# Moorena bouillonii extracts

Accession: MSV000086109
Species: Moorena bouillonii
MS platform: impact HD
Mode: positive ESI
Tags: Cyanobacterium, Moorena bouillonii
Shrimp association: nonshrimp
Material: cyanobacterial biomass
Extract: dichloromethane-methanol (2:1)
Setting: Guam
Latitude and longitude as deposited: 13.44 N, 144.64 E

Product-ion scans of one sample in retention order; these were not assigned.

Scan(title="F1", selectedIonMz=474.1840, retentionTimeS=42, mz=[93.0397, 114.0993, 121.0378, 148.0888, 162.0689, 235.0206, 249.0346, 263.1234, 277.0345, 278.0372, 295.0458, 309.0607, 310.0634, 474.1882], intensity=[8.8, 13.2, 14.5, 11.1, 17.1, 11.9, 9.0, 8.1, 100.0, 23.7, 12.6, 58.2, 12.8, 14.9])

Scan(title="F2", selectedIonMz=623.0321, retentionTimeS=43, mz=[289.9326, 331.9447, 351.9515, 393.9639, 413.9715, 415.9661, 455.9821, 457.9790, 475.9894, 477.9854, 540.0042, 541.0078, 558.0160, 623.0317], intensity=[6.4, 10.4, 7.8, 21.9, 13.4, 13.2, 17.5, 5.5, 20.5, 34.7, 90.4, 9.5, 29.1, 100.0])

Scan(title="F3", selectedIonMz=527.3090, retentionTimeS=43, mz=[146.0723, 160.0563, 162.0703, 174.0709, 175.0763, 176.0868, 177.0905, 179.0865, 204.0831, 204.1192, 218.1014, 234.1338, 236.1493, 278.1621], intensity=[5.3, 5.9, 28.2, 100.0, 12.8, 65.5, 10.7, 5.2, 12.1, 4.8, 9.4, 8.1, 19.6, 5.8])

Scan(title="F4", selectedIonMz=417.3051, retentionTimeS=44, mz=[105.0409, 135.0562, 151.0521, 153.1165, 154.1180, 163.0542, 164.0570, 212.1336, 357.2453, 358.2470, 385.1895, 387.2068, 399.2104, 417.3062], intensity=[4.3, 25.5, 5.2, 42.3, 5.4, 100.0, 12.2, 5.4, 76.2, 15.9, 4.0, 4.5, 4.3, 37.5])

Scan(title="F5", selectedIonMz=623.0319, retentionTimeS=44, mz=[289.9314, 331.9449, 351.9515, 393.9643, 413.9709, 415.9672, 455.9833, 457.9794, 475.9904, 477.9854, 540.0043, 541.0068, 558.0152, 623.0315], intensity=[6.1, 11.1, 8.6, 21.2, 14.0, 10.7, 19.2, 5.8, 19.9, 36.2, 85.5, 10.6, 29.5, 100.0])

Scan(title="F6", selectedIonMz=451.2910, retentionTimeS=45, mz=[105.0416, 121.0379, 135.0559, 151.0525, 163.0541, 164.0578, 187.1037, 188.1072, 205.1049, 246.1216, 391.2310, 392.2344, 393.2403, 451.2907], intensity=[10.1, 9.1, 28.1, 6.1, 100.0, 9.6, 52.2, 6.0, 3.6, 5.2, 96.2, 29.0, 3.5, 52.1])

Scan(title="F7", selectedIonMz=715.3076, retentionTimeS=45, mz=[86.0654, 144.0788, 216.0854, 217.0885, 244.1188, 391.2167, 588.2425, 616.2375, 687.3104, 712.3816, 713.3853, 715.3087], intensity=[8.9, 5.1, 100.0, 16.0, 13.1, 3.4, 6.2, 4.7, 3.6, 33.1, 17.4, 5.6])

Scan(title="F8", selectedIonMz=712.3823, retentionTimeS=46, mz=[86.0652, 144.0785, 216.0854, 217.0885, 244.1184, 391.2152, 588.2411, 712.3821], intensity=[7.6, 5.1, 100.0, 14.1, 12.5, 4.8, 3.4, 30.3])

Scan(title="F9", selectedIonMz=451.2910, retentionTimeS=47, mz=[105.0416, 121.0387, 135.0562, 151.0529, 163.0537, 164.0576, 187.1035, 188.1076, 214.1313, 246.1223, 391.2315, 392.2350, 393.2369, 451.2904], intensity=[7.8, 10.3, 33.0, 6.8, 100.0, 12.4, 50.1, 7.6, 6.7, 4.2, 93.5, 28.4, 4.6, 43.3])

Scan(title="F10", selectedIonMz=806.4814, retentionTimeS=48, mz=[411.7183, 412.2202, 778.4819, 788.4717, 789.4750, 806.4814], intensity=[2.7, 1.5, 0.8, 2.6, 1.2, 100.0])

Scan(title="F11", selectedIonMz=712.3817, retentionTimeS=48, mz=[86.0652, 144.0781, 216.0855, 217.0885, 244.1181, 391.2165, 712.3824], intensity=[9.4, 4.6, 100.0, 14.0, 15.2, 4.6, 34.1])

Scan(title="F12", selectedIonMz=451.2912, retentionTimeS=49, mz=[105.0414, 121.0384, 135.0559, 151.0537, 162.0686, 163.0538, 164.0568, 187.1035, 188.1060, 205.1031, 391.2311, 392.2345, 393.2355, 451.2904], intensity=[10.2, 8.6, 29.6, 6.7, 9.0, 100.0, 12.5, 44.4, 5.8, 6.1, 93.6, 22.2, 6.4, 41.2])

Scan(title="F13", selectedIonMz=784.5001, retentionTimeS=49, mz=[183.1299, 211.1273, 280.1530, 298.1654, 314.1974, 383.2584, 393.2440, 411.2549, 412.2578, 524.3428, 525.3454, 637.4294, 671.4139, 784.4998], intensity=[51.6, 39.6, 47.3, 83.4, 35.4, 24.4, 67.4, 100.0, 26.8, 86.4, 24.7, 50.2, 48.7, 41.1])

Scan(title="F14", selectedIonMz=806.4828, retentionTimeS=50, mz=[411.7213, 412.2202, 412.7248, 778.4885, 779.4896, 788.4682, 789.4752, 806.4818], intensity=[2.2, 1.3, 0.5, 0.9, 0.6, 2.5, 1.5, 100.0])

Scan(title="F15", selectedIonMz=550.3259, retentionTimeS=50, mz=[72.0467, 100.0828, 101.0863, 103.0248, 131.0242, 132.0270, 176.0867, 199.1624, 227.1607, 306.1382, 307.1414, 411.7195, 423.2227, 550.3234], intensity=[3.8, 100.0, 7.8, 3.6, 48.8, 6.1, 6.8, 18.9, 7.6, 43.6, 10.9, 6.8, 7.0, 13.4])

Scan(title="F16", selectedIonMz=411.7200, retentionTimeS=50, mz=[303.1442, 315.1832, 332.1717, 341.1781, 354.2042, 375.2092, 388.7141, 389.2172, 396.7136, 397.2121, 397.7212, 402.7130, 403.2157, 411.7195], intensity=[3.2, 2.3, 3.2, 2.4, 3.8, 2.6, 3.4, 2.4, 11.8, 5.6, 6.0, 22.3, 8.0, 100.0])

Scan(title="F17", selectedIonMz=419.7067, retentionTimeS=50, mz=[86.0655, 155.0935, 163.0522, 357.2440, 388.1866, 396.6985, 404.7008, 405.2049, 410.7002, 411.2008, 411.7025, 417.2533, 417.3054, 419.7052], intensity=[18.9, 12.1, 27.1, 47.3, 21.8, 13.8, 29.7, 22.4, 100.0, 54.0, 14.5, 27.0, 35.6, 58.6])

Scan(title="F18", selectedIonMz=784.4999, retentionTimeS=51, mz=[183.1295, 211.1273, 280.1530, 298.1654, 314.1970, 383.2585, 393.2429, 411.2550, 524.3427, 525.3448, 558.3278, 637.4291, 671.4135, 784.4976], intensity=[47.4, 39.3, 42.5, 71.6, 32.6, 26.2, 58.5, 100.0, 81.8, 26.6, 24.9, 39.2, 45.8, 40.5])

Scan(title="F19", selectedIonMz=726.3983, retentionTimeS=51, mz=[100.0830, 101.0864, 144.0784, 216.0852, 217.0886, 218.1227, 244.1188, 405.2320, 581.2859, 726.3979], intensity=[46.9, 3.6, 8.4, 100.0, 15.2, 5.7, 10.9, 11.7, 4.0, 63.0])

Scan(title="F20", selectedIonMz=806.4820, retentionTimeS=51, mz=[345.2247, 411.7193, 412.2163, 419.7134, 420.2112, 622.0159, 778.4919, 779.4984, 788.4713, 789.4778, 806.4819], intensity=[0.6, 1.8, 0.8, 0.5, 0.6, 0.6, 0.8, 0.7, 4.0, 1.9, 100.0])

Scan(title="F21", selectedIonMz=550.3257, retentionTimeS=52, mz=[100.0829, 101.0853, 103.0268, 131.0240, 132.0266, 162.0682, 176.0864, 199.1625, 227.1601, 306.1389, 307.1402, 423.2177, 550.3232], intensity=[100.0, 6.6, 3.8, 35.8, 4.4, 4.5, 6.8, 17.3, 4.2, 41.6, 8.2, 7.9, 16.4])

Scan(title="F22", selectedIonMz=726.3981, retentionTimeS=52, mz=[100.0832, 101.0863, 144.0784, 216.0853, 217.0887, 218.1222, 244.1189, 405.2327, 581.2840, 726.3978], intensity=[51.7, 3.2, 8.9, 100.0, 15.2, 5.5, 11.8, 10.9, 3.8, 52.4])

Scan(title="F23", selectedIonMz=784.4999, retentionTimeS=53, mz=[183.1294, 211.1263, 227.1574, 280.1522, 298.1653, 314.1966, 393.2420, 411.2538, 524.3412, 525.3470, 558.3290, 637.4293, 671.4151, 784.5020], intensity=[50.8, 41.8, 26.0, 34.8, 69.4, 29.7, 60.8, 100.0, 74.4, 33.1, 29.9, 52.2, 42.3, 37.2])

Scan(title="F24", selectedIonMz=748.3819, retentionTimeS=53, mz=[100.0821, 185.0228, 298.1296, 346.1182, 619.2667, 621.2793, 622.2819, 623.2849, 748.3807], intensity=[3.0, 2.4, 5.9, 2.4, 3.1, 70.3, 24.5, 5.3, 100.0])

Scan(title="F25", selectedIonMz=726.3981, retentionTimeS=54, mz=[100.0831, 101.0861, 144.0788, 216.0852, 217.0887, 218.1220, 244.1185, 405.2321, 581.2842, 726.3973], intensity=[47.1, 3.6, 8.5, 100.0, 15.8, 5.5, 10.8, 10.9, 4.2, 53.7])

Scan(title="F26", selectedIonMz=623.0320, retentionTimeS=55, mz=[331.9442, 393.9638, 413.9709, 415.9676, 422.1810, 455.9826, 475.9901, 477.9857, 535.2685, 540.0042, 541.0070, 553.2778, 558.0158, 623.0316], intensity=[9.5, 18.1, 11.0, 11.1, 18.8, 16.3, 18.7, 30.8, 19.9, 82.9, 10.0, 8.5, 26.2, 100.0])

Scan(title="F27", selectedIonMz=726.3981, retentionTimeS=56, mz=[100.0830, 144.0791, 216.0852, 217.0885, 218.1214, 244.1186, 405.2316, 581.2858, 726.3977], intensity=[45.2, 7.9, 100.0, 14.5, 5.2, 11.7, 10.2, 4.2, 53.6])

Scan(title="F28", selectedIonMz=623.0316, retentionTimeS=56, mz=[331.9449, 393.9633, 413.9714, 415.9676, 422.1793, 455.9833, 475.9895, 477.9855, 535.2673, 540.0038, 541.0066, 553.2784, 558.0153, 623.0315], intensity=[10.3, 18.1, 12.7, 12.0, 14.9, 16.0, 19.8, 31.2, 15.8, 83.5, 10.5, 7.7, 27.5, 100.0])

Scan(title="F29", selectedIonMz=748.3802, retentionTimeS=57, mz=[100.0810, 185.0249, 312.1282, 346.1119, 437.1876, 438.1933, 558.0273, 621.2775, 622.2812, 671.3212, 729.9449, 745.4157, 746.4186, 748.3802], intensity=[5.4, 6.3, 3.8, 4.4, 38.9, 13.4, 4.5, 84.4, 38.3, 4.0, 5.9, 4.5, 4.1, 100.0])

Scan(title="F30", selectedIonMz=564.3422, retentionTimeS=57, mz=[86.0653, 100.0830, 114.0640, 114.1004, 115.1038, 131.0242, 132.0276, 142.0626, 176.0865, 306.1378, 307.1416, 437.2382, 438.2419, 564.3411], intensity=[21.1, 40.6, 10.2, 84.3, 7.2, 45.4, 3.8, 9.3, 4.8, 100.0, 21.9, 46.2, 13.2, 20.6])
